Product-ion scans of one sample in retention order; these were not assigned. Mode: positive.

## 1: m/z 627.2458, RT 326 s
peak_mz:493.187; rel_int:2
peak_mz:494.194; rel_int:3
peak_mz:503.208; rel_int:3
peak_mz:505.187; rel_int:3
peak_mz:521.217; rel_int:5
peak_mz:522.224; rel_int:2
peak_mz:532.197; rel_int:2
peak_mz:533.212; rel_int:4
peak_mz:534.222; rel_int:2
peak_mz:539.225; rel_int:4
peak_mz:549.214; rel_int:9
peak_mz:550.215; rel_int:3
peak_mz:565.205; rel_int:3
peak_mz:567.223; rel_int:4
peak_mz:568.229; rel_int:5
peak_mz:569.233; rel_int:3
peak_mz:577.210; rel_int:5
peak_mz:595.217; rel_int:3
peak_mz:609.230; rel_int:6
peak_mz:610.236; rel_int:3
peak_mz:625.225; rel_int:4
peak_mz:627.245; rel_int:100

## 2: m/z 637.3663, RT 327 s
peak_mz:65.898; rel_int:21
peak_mz:169.108; rel_int:18
peak_mz:225.073; rel_int:29
peak_mz:238.109; rel_int:17
peak_mz:250.143; rel_int:23
peak_mz:366.149; rel_int:18
peak_mz:395.253; rel_int:19
peak_mz:493.218; rel_int:29
peak_mz:495.204; rel_int:17
peak_mz:509.182; rel_int:38
peak_mz:509.533; rel_int:19
peak_mz:510.179; rel_int:23
peak_mz:510.238; rel_int:29
peak_mz:519.194; rel_int:22
peak_mz:520.197; rel_int:19
peak_mz:537.239; rel_int:31
peak_mz:554.211; rel_int:39
peak_mz:579.227; rel_int:100
peak_mz:580.228; rel_int:37
peak_mz:634.406; rel_int:34
peak_mz:635.402; rel_int:50
peak_mz:637.364; rel_int:93

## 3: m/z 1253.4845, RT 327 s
peak_mz:333.285; rel_int:4
peak_mz:400.163; rel_int:4
peak_mz:523.993; rel_int:5
peak_mz:533.218; rel_int:4
peak_mz:537.344; rel_int:7
peak_mz:583.230; rel_int:5
peak_mz:625.230; rel_int:26
peak_mz:625.986; rel_int:4
peak_mz:626.231; rel_int:15
peak_mz:627.244; rel_int:100
peak_mz:627.332; rel_int:6
peak_mz:628.245; rel_int:56
peak_mz:629.250; rel_int:6
peak_mz:630.256; rel_int:9
peak_mz:641.211; rel_int:4
peak_mz:661.329; rel_int:4
peak_mz:675.272; rel_int:5
peak_mz:835.676; rel_int:5
peak_mz:854.253; rel_int:5
peak_mz:1037.071; rel_int:5
peak_mz:1057.495; rel_int:5
peak_mz:1103.339; rel_int:5

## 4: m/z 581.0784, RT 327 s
peak_mz:97.011; rel_int:10
peak_mz:107.083; rel_int:11
peak_mz:153.996; rel_int:10
peak_mz:166.034; rel_int:16
peak_mz:167.041; rel_int:12
peak_mz:167.931; rel_int:10
peak_mz:168.032; rel_int:10
peak_mz:172.010; rel_int:10
peak_mz:184.042; rel_int:100
peak_mz:185.049; rel_int:12
peak_mz:186.038; rel_int:18
peak_mz:208.046; rel_int:11
peak_mz:209.029; rel_int:10
peak_mz:249.011; rel_int:10
peak_mz:374.090; rel_int:9
peak_mz:408.074; rel_int:16
peak_mz:410.078; rel_int:16
peak_mz:511.273; rel_int:14
peak_mz:578.400; rel_int:10
peak_mz:579.072; rel_int:18
peak_mz:579.277; rel_int:33
peak_mz:581.071; rel_int:16

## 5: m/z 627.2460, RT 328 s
peak_mz:228.158; rel_int:2
peak_mz:493.188; rel_int:2
peak_mz:494.190; rel_int:3
peak_mz:495.198; rel_int:2
peak_mz:521.215; rel_int:3
peak_mz:522.221; rel_int:3
peak_mz:533.218; rel_int:2
peak_mz:535.194; rel_int:2
peak_mz:539.227; rel_int:4
peak_mz:540.223; rel_int:2
peak_mz:549.211; rel_int:7
peak_mz:550.214; rel_int:4
peak_mz:567.226; rel_int:2
peak_mz:568.231; rel_int:5
peak_mz:569.233; rel_int:2
peak_mz:577.207; rel_int:4
peak_mz:578.211; rel_int:2
peak_mz:595.214; rel_int:2
peak_mz:609.236; rel_int:5
peak_mz:610.236; rel_int:3
peak_mz:625.228; rel_int:3
peak_mz:627.244; rel_int:100

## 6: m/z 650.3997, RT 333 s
peak_mz:138.129; rel_int:2
peak_mz:141.053; rel_int:6
peak_mz:156.139; rel_int:5
peak_mz:168.099; rel_int:6
peak_mz:169.104; rel_int:3
peak_mz:200.165; rel_int:4
peak_mz:228.157; rel_int:5
peak_mz:250.142; rel_int:15
peak_mz:268.150; rel_int:12
peak_mz:269.158; rel_int:2
peak_mz:395.250; rel_int:8
peak_mz:438.304; rel_int:2
peak_mz:450.330; rel_int:4
peak_mz:532.373; rel_int:9
peak_mz:533.370; rel_int:4
peak_mz:537.351; rel_int:18
peak_mz:538.353; rel_int:9
peak_mz:550.382; rel_int:26
peak_mz:551.384; rel_int:10
peak_mz:552.387; rel_int:3
peak_mz:647.106; rel_int:2
peak_mz:650.398; rel_int:100

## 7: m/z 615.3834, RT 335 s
peak_mz:100.112; rel_int:18
peak_mz:101.115; rel_int:8
peak_mz:163.077; rel_int:8
peak_mz:200.166; rel_int:22
peak_mz:228.160; rel_int:100
peak_mz:229.155; rel_int:15
peak_mz:229.176; rel_int:8
peak_mz:229.197; rel_int:9
peak_mz:230.169; rel_int:8
peak_mz:240.122; rel_int:13
peak_mz:242.176; rel_int:11
peak_mz:254.150; rel_int:9
peak_mz:365.161; rel_int:9
peak_mz:380.228; rel_int:8
peak_mz:382.109; rel_int:10
peak_mz:388.231; rel_int:11
peak_mz:388.284; rel_int:8
peak_mz:414.045; rel_int:8
peak_mz:430.221; rel_int:8
peak_mz:467.301; rel_int:14
peak_mz:482.315; rel_int:10
peak_mz:518.304; rel_int:10

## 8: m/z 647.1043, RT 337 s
peak_mz:141.051; rel_int:34
peak_mz:196.092; rel_int:20
peak_mz:200.163; rel_int:16
peak_mz:220.170; rel_int:25
peak_mz:229.162; rel_int:27
peak_mz:249.193; rel_int:15
peak_mz:250.140; rel_int:86
peak_mz:251.137; rel_int:18
peak_mz:268.151; rel_int:36
peak_mz:295.197; rel_int:23
peak_mz:391.031; rel_int:22
peak_mz:395.251; rel_int:43
peak_mz:410.251; rel_int:16
peak_mz:450.335; rel_int:15
peak_mz:516.421; rel_int:18
peak_mz:527.434; rel_int:14
peak_mz:532.370; rel_int:25
peak_mz:533.377; rel_int:36
peak_mz:537.351; rel_int:100
peak_mz:550.381; rel_int:55
peak_mz:642.249; rel_int:16
peak_mz:644.236; rel_int:23

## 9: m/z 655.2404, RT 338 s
peak_mz:228.158; rel_int:3
peak_mz:467.206; rel_int:2
peak_mz:481.222; rel_int:2
peak_mz:491.200; rel_int:3
peak_mz:495.233; rel_int:2
peak_mz:505.219; rel_int:4
peak_mz:509.220; rel_int:3
peak_mz:523.199; rel_int:10
peak_mz:524.197; rel_int:2
peak_mz:524.232; rel_int:4
peak_mz:539.229; rel_int:10
peak_mz:540.231; rel_int:5
peak_mz:551.228; rel_int:8
peak_mz:553.208; rel_int:10
peak_mz:554.210; rel_int:5
peak_mz:568.230; rel_int:20
peak_mz:569.235; rel_int:8
peak_mz:570.240; rel_int:3
peak_mz:580.209; rel_int:3
peak_mz:595.214; rel_int:5
peak_mz:653.228; rel_int:3
peak_mz:655.240; rel_int:100

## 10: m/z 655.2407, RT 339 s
peak_mz:228.163; rel_int:2
peak_mz:506.230; rel_int:2
peak_mz:509.217; rel_int:2
peak_mz:523.197; rel_int:9
peak_mz:524.204; rel_int:4
peak_mz:525.209; rel_int:3
peak_mz:533.215; rel_int:4
peak_mz:534.222; rel_int:2
peak_mz:535.199; rel_int:2
peak_mz:537.210; rel_int:2
peak_mz:539.227; rel_int:8
peak_mz:540.229; rel_int:7
peak_mz:541.241; rel_int:2
peak_mz:551.225; rel_int:5
peak_mz:552.231; rel_int:2
peak_mz:553.206; rel_int:10
peak_mz:554.209; rel_int:3
peak_mz:568.231; rel_int:19
peak_mz:569.230; rel_int:8
peak_mz:595.219; rel_int:3
peak_mz:653.222; rel_int:3
peak_mz:655.239; rel_int:100

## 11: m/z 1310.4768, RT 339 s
peak_mz:524.243; rel_int:5
peak_mz:568.231; rel_int:6
peak_mz:627.245; rel_int:5
peak_mz:653.220; rel_int:11
peak_mz:654.218; rel_int:9
peak_mz:655.048; rel_int:5
peak_mz:655.238; rel_int:100
peak_mz:656.006; rel_int:5
peak_mz:656.238; rel_int:52
peak_mz:656.552; rel_int:6
peak_mz:656.587; rel_int:5
peak_mz:657.250; rel_int:13
peak_mz:658.254; rel_int:11
peak_mz:669.306; rel_int:6
peak_mz:677.218; rel_int:8
peak_mz:825.014; rel_int:6
peak_mz:848.468; rel_int:5
peak_mz:1155.799; rel_int:6
peak_mz:1168.459; rel_int:6
peak_mz:1219.562; rel_int:5
peak_mz:1228.315; rel_int:6
peak_mz:1310.479; rel_int:7

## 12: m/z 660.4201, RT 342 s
peak_mz:200.169; rel_int:8
peak_mz:228.156; rel_int:14
peak_mz:408.097; rel_int:8
peak_mz:431.312; rel_int:9
peak_mz:508.212; rel_int:12
peak_mz:525.204; rel_int:12
peak_mz:526.248; rel_int:9
peak_mz:534.216; rel_int:9
peak_mz:541.236; rel_int:19
peak_mz:542.229; rel_int:12
peak_mz:551.229; rel_int:12
peak_mz:552.226; rel_int:15
peak_mz:553.228; rel_int:11
peak_mz:555.211; rel_int:18
peak_mz:569.233; rel_int:9
peak_mz:570.232; rel_int:37
peak_mz:571.245; rel_int:15
peak_mz:597.222; rel_int:12
peak_mz:656.240; rel_int:20
peak_mz:657.246; rel_int:100
peak_mz:658.245; rel_int:43
peak_mz:660.418; rel_int:11

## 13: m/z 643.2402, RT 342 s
peak_mz:156.141; rel_int:6
peak_mz:228.153; rel_int:5
peak_mz:242.174; rel_int:6
peak_mz:440.217; rel_int:5
peak_mz:441.230; rel_int:5
peak_mz:469.183; rel_int:11
peak_mz:483.202; rel_int:6
peak_mz:484.207; rel_int:10
peak_mz:511.233; rel_int:10
peak_mz:521.223; rel_int:11
peak_mz:539.230; rel_int:10
peak_mz:540.231; rel_int:5
peak_mz:554.244; rel_int:5
peak_mz:556.229; rel_int:12
peak_mz:557.233; rel_int:7
peak_mz:565.210; rel_int:6
peak_mz:567.212; rel_int:5
peak_mz:583.225; rel_int:7
peak_mz:584.229; rel_int:7
peak_mz:615.661; rel_int:5
peak_mz:641.242; rel_int:15
peak_mz:643.237; rel_int:100

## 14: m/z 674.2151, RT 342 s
peak_mz:189.054; rel_int:17
peak_mz:219.115; rel_int:17
peak_mz:322.066; rel_int:14
peak_mz:373.190; rel_int:16
peak_mz:391.148; rel_int:13
peak_mz:422.210; rel_int:30
peak_mz:529.216; rel_int:24
peak_mz:541.231; rel_int:16
peak_mz:551.228; rel_int:100
peak_mz:552.229; rel_int:68
peak_mz:558.179; rel_int:14
peak_mz:569.233; rel_int:30
peak_mz:572.351; rel_int:14
peak_mz:573.209; rel_int:52
peak_mz:579.266; rel_int:16
peak_mz:601.194; rel_int:18
peak_mz:625.193; rel_int:24
peak_mz:626.199; rel_int:28
peak_mz:628.289; rel_int:16
peak_mz:636.663; rel_int:14
peak_mz:637.234; rel_int:15
peak_mz:672.386; rel_int:22

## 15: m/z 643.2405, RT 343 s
peak_mz:423.223; rel_int:4
peak_mz:469.187; rel_int:8
peak_mz:470.183; rel_int:8
peak_mz:483.202; rel_int:14
peak_mz:484.205; rel_int:10
peak_mz:510.184; rel_int:6
peak_mz:511.194; rel_int:7
peak_mz:511.234; rel_int:9
peak_mz:512.235; rel_int:9
peak_mz:521.217; rel_int:5
peak_mz:522.219; rel_int:4
peak_mz:539.224; rel_int:5
peak_mz:555.221; rel_int:7
peak_mz:556.229; rel_int:15
peak_mz:557.233; rel_int:5
peak_mz:565.211; rel_int:8
peak_mz:583.220; rel_int:9
peak_mz:584.221; rel_int:8
peak_mz:585.209; rel_int:4
peak_mz:595.265; rel_int:4
peak_mz:641.254; rel_int:7
peak_mz:643.240; rel_int:100

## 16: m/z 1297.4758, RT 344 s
peak_mz:520.491; rel_int:8
peak_mz:521.667; rel_int:7
peak_mz:568.258; rel_int:8
peak_mz:637.376; rel_int:7
peak_mz:641.222; rel_int:7
peak_mz:642.231; rel_int:10
peak_mz:642.416; rel_int:7
peak_mz:643.239; rel_int:77
peak_mz:643.359; rel_int:7
peak_mz:644.242; rel_int:32
peak_mz:645.245; rel_int:7
peak_mz:655.238; rel_int:100
peak_mz:656.244; rel_int:50
peak_mz:657.240; rel_int:9
peak_mz:658.241; rel_int:7
peak_mz:659.237; rel_int:8
peak_mz:661.354; rel_int:8
peak_mz:670.349; rel_int:7
peak_mz:759.138; rel_int:10
peak_mz:901.369; rel_int:7
peak_mz:1105.462; rel_int:8
peak_mz:1297.482; rel_int:9

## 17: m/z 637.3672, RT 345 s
peak_mz:100.109; rel_int:3
peak_mz:141.052; rel_int:11
peak_mz:168.098; rel_int:9
peak_mz:178.085; rel_int:4
peak_mz:196.095; rel_int:4
peak_mz:200.165; rel_int:4
peak_mz:228.161; rel_int:6
peak_mz:250.139; rel_int:8
peak_mz:268.156; rel_int:9
peak_mz:295.203; rel_int:5
peak_mz:338.194; rel_int:4
peak_mz:394.185; rel_int:5
peak_mz:395.250; rel_int:5
peak_mz:396.248; rel_int:4
peak_mz:495.201; rel_int:3
peak_mz:537.359; rel_int:5
peak_mz:621.279; rel_int:3
peak_mz:634.363; rel_int:4
peak_mz:634.413; rel_int:7
peak_mz:635.359; rel_int:5
peak_mz:635.398; rel_int:4
peak_mz:637.366; rel_int:100

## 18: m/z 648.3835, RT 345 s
peak_mz:141.053; rel_int:11
peak_mz:168.098; rel_int:11
peak_mz:168.143; rel_int:8
peak_mz:228.159; rel_int:10
peak_mz:250.142; rel_int:22
peak_mz:268.152; rel_int:25
peak_mz:395.255; rel_int:10
peak_mz:432.318; rel_int:11
peak_mz:488.267; rel_int:8
peak_mz:511.269; rel_int:8
peak_mz:513.229; rel_int:8
peak_mz:532.366; rel_int:28
peak_mz:533.376; rel_int:19
peak_mz:537.347; rel_int:14
peak_mz:550.389; rel_int:12
peak_mz:555.199; rel_int:12
peak_mz:566.219; rel_int:8
peak_mz:585.223; rel_int:13
peak_mz:644.233; rel_int:13
peak_mz:645.242; rel_int:46
peak_mz:646.249; rel_int:12
peak_mz:648.382; rel_int:100

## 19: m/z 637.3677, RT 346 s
peak_mz:141.052; rel_int:9
peak_mz:168.099; rel_int:7
peak_mz:178.084; rel_int:3
peak_mz:196.095; rel_int:6
peak_mz:200.162; rel_int:3
peak_mz:228.158; rel_int:4
peak_mz:250.139; rel_int:13
peak_mz:251.144; rel_int:3
peak_mz:268.151; rel_int:16
peak_mz:269.157; rel_int:6
peak_mz:395.249; rel_int:7
peak_mz:437.296; rel_int:3
peak_mz:515.246; rel_int:2
peak_mz:521.218; rel_int:3
peak_mz:536.187; rel_int:3
peak_mz:537.315; rel_int:5
peak_mz:537.341; rel_int:5
peak_mz:579.218; rel_int:3
peak_mz:634.375; rel_int:3
peak_mz:634.393; rel_int:4
peak_mz:635.360; rel_int:3
peak_mz:637.366; rel_int:100

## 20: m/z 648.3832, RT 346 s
peak_mz:141.053; rel_int:17
peak_mz:168.098; rel_int:8
peak_mz:196.091; rel_int:13
peak_mz:200.167; rel_int:11
peak_mz:220.161; rel_int:7
peak_mz:228.161; rel_int:17
peak_mz:250.139; rel_int:36
peak_mz:252.214; rel_int:8
peak_mz:268.150; rel_int:11
peak_mz:395.249; rel_int:21
peak_mz:485.211; rel_int:7
peak_mz:512.197; rel_int:8
peak_mz:532.374; rel_int:31
peak_mz:533.371; rel_int:7
peak_mz:537.348; rel_int:8
peak_mz:550.381; rel_int:8
peak_mz:555.202; rel_int:10
peak_mz:558.234; rel_int:8
peak_mz:644.242; rel_int:14
peak_mz:645.245; rel_int:34
peak_mz:646.240; rel_int:12
peak_mz:648.380; rel_int:100

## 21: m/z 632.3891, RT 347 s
peak_mz:168.100; rel_int:30
peak_mz:179.088; rel_int:21
peak_mz:225.071; rel_int:22
peak_mz:228.160; rel_int:48
peak_mz:238.149; rel_int:26
peak_mz:250.140; rel_int:46
peak_mz:252.164; rel_int:21
peak_mz:268.149; rel_int:40
peak_mz:295.212; rel_int:21
peak_mz:395.252; rel_int:23
peak_mz:458.218; rel_int:22
peak_mz:489.182; rel_int:23
peak_mz:538.346; rel_int:24
peak_mz:540.204; rel_int:23
peak_mz:550.148; rel_int:21
peak_mz:550.214; rel_int:22
peak_mz:551.221; rel_int:51
peak_mz:611.241; rel_int:30
peak_mz:614.339; rel_int:25
peak_mz:629.247; rel_int:69
peak_mz:630.254; rel_int:30
peak_mz:632.386; rel_int:100

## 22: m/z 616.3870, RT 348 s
peak_mz:100.111; rel_int:11
peak_mz:200.165; rel_int:19
peak_mz:202.165; rel_int:4
peak_mz:210.151; rel_int:6
peak_mz:228.159; rel_int:100
peak_mz:229.163; rel_int:23
peak_mz:388.232; rel_int:10

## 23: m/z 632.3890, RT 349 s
peak_mz:196.095; rel_int:10
peak_mz:210.152; rel_int:8
peak_mz:228.156; rel_int:16
peak_mz:250.139; rel_int:13
peak_mz:268.149; rel_int:13
peak_mz:381.151; rel_int:13
peak_mz:477.165; rel_int:7
peak_mz:497.211; rel_int:7
peak_mz:505.206; rel_int:7
peak_mz:535.302; rel_int:8
peak_mz:539.357; rel_int:8
peak_mz:551.217; rel_int:16
peak_mz:552.214; rel_int:10
peak_mz:568.227; rel_int:9
peak_mz:569.233; rel_int:8
peak_mz:570.230; rel_int:7
peak_mz:579.213; rel_int:12
peak_mz:611.232; rel_int:16
peak_mz:628.247; rel_int:38
peak_mz:629.251; rel_int:100
peak_mz:630.253; rel_int:42
peak_mz:632.385; rel_int:73

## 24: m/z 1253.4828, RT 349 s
peak_mz:609.229; rel_int:9
peak_mz:610.235; rel_int:4
peak_mz:627.245; rel_int:100
peak_mz:628.247; rel_int:59
peak_mz:629.251; rel_int:11
peak_mz:1086.880; rel_int:4

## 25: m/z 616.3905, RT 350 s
peak_mz:76.884; rel_int:5
peak_mz:100.113; rel_int:9
peak_mz:101.109; rel_int:5
peak_mz:200.165; rel_int:22
peak_mz:210.147; rel_int:33
peak_mz:211.151; rel_int:8
peak_mz:228.159; rel_int:100
peak_mz:229.164; rel_int:13
peak_mz:254.090; rel_int:5
peak_mz:254.131; rel_int:6
peak_mz:404.230; rel_int:6
peak_mz:411.150; rel_int:5
peak_mz:469.285; rel_int:5
peak_mz:508.169; rel_int:5
peak_mz:538.267; rel_int:4
peak_mz:576.095; rel_int:5
peak_mz:594.731; rel_int:6
peak_mz:612.342; rel_int:5
peak_mz:612.736; rel_int:6
peak_mz:612.796; rel_int:6
peak_mz:613.288; rel_int:11
peak_mz:614.339; rel_int:5

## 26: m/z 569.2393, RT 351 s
peak_mz:134.109; rel_int:5
peak_mz:280.847; rel_int:4
peak_mz:355.067; rel_int:4
peak_mz:364.847; rel_int:4
peak_mz:425.183; rel_int:4
peak_mz:430.460; rel_int:3
peak_mz:438.225; rel_int:3
peak_mz:443.868; rel_int:3
peak_mz:457.703; rel_int:3
peak_mz:478.709; rel_int:4
peak_mz:497.237; rel_int:4
peak_mz:510.217; rel_int:6
peak_mz:525.215; rel_int:12
peak_mz:526.222; rel_int:5
peak_mz:540.233; rel_int:7
peak_mz:541.236; rel_int:5
peak_mz:551.219; rel_int:5
peak_mz:552.246; rel_int:7
peak_mz:554.212; rel_int:15
peak_mz:555.217; rel_int:5
peak_mz:555.717; rel_int:4
peak_mz:569.237; rel_int:100

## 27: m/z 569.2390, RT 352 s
peak_mz:171.103; rel_int:5
peak_mz:183.165; rel_int:4
peak_mz:226.078; rel_int:4
peak_mz:229.156; rel_int:5
peak_mz:259.002; rel_int:4
peak_mz:394.845; rel_int:4
peak_mz:396.278; rel_int:4
peak_mz:412.095; rel_int:4
peak_mz:418.153; rel_int:4
peak_mz:467.216; rel_int:10
peak_mz:480.221; rel_int:6
peak_mz:510.230; rel_int:5
peak_mz:525.218; rel_int:9
peak_mz:526.215; rel_int:11
peak_mz:540.239; rel_int:8
peak_mz:541.238; rel_int:4
peak_mz:551.233; rel_int:5
peak_mz:552.226; rel_int:8
peak_mz:554.213; rel_int:15
peak_mz:555.220; rel_int:12
peak_mz:566.296; rel_int:4
peak_mz:569.238; rel_int:100

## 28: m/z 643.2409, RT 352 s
peak_mz:158.965; rel_int:11
peak_mz:210.150; rel_int:18
peak_mz:469.179; rel_int:18
peak_mz:483.207; rel_int:13
peak_mz:484.206; rel_int:26
peak_mz:493.227; rel_int:13
peak_mz:510.177; rel_int:12
peak_mz:510.216; rel_int:15
peak_mz:521.214; rel_int:18
peak_mz:522.221; rel_int:17
peak_mz:533.217; rel_int:10
peak_mz:539.226; rel_int:13
peak_mz:549.218; rel_int:12
peak_mz:552.219; rel_int:13
peak_mz:556.231; rel_int:33
peak_mz:557.241; rel_int:18
peak_mz:565.206; rel_int:12
peak_mz:569.241; rel_int:11
peak_mz:583.218; rel_int:18
peak_mz:640.373; rel_int:11
peak_mz:641.262; rel_int:60
peak_mz:643.238; rel_int:100

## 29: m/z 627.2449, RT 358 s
peak_mz:210.146; rel_int:3
peak_mz:228.159; rel_int:12
peak_mz:408.857; rel_int:3
peak_mz:477.194; rel_int:5
peak_mz:478.252; rel_int:3
peak_mz:496.210; rel_int:3
peak_mz:503.205; rel_int:4
peak_mz:521.212; rel_int:5
peak_mz:522.217; rel_int:4
peak_mz:533.214; rel_int:3
peak_mz:539.227; rel_int:5
peak_mz:547.251; rel_int:3
peak_mz:549.213; rel_int:9
peak_mz:550.216; rel_int:6
peak_mz:567.228; rel_int:6
peak_mz:579.207; rel_int:3
peak_mz:595.208; rel_int:6
peak_mz:607.254; rel_int:4
peak_mz:609.234; rel_int:7
peak_mz:610.233; rel_int:3
peak_mz:625.233; rel_int:8
peak_mz:627.243; rel_int:100

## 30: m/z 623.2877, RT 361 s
peak_mz:228.158; rel_int:18
peak_mz:268.143; rel_int:10
peak_mz:453.192; rel_int:11
peak_mz:465.215; rel_int:12
peak_mz:465.811; rel_int:10
peak_mz:491.233; rel_int:10
peak_mz:492.242; rel_int:9
peak_mz:503.244; rel_int:11
peak_mz:511.228; rel_int:11
peak_mz:518.202; rel_int:14
peak_mz:539.242; rel_int:10
peak_mz:547.269; rel_int:16
peak_mz:549.216; rel_int:16
peak_mz:551.255; rel_int:9
peak_mz:563.684; rel_int:12
peak_mz:575.226; rel_int:11
peak_mz:577.213; rel_int:15
peak_mz:579.296; rel_int:32
peak_mz:580.303; rel_int:12
peak_mz:593.273; rel_int:10
peak_mz:605.281; rel_int:12
peak_mz:623.286; rel_int:100

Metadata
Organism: Cyanobacteria
Acquired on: maXis
Preparation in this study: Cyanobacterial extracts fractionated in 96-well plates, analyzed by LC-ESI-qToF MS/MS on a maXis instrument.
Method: LC-ESI-qToF MS/MS, maXis
Project: Cyanobacteria
MassIVE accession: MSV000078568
